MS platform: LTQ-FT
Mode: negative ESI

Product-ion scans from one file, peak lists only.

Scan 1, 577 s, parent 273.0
159.0	999
228.9	265
114.9	57

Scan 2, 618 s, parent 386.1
340.1	999
159.9	43
322.0	35

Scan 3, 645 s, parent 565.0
323.2	999
385.2	38

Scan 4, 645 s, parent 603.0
323.1	999
560.2	667
441.1	441
483.1	365
585.2	184
470.1	142
377.1	106
329.1	102
491.2	61
241.1	56
440.1	53
419.0	48
488.1	44
423.0	41
359.0	39
211.1	32

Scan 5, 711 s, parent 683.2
341.2	999
683.1	167

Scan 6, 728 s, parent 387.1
341.3	999

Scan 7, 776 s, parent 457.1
341.2	999
439.2	40

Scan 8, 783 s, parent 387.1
341.2	999

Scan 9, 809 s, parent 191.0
110.9	999
173.0	197

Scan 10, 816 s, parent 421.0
191.0	999

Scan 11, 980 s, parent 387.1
341.2	999

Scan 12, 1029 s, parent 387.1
341.2	999
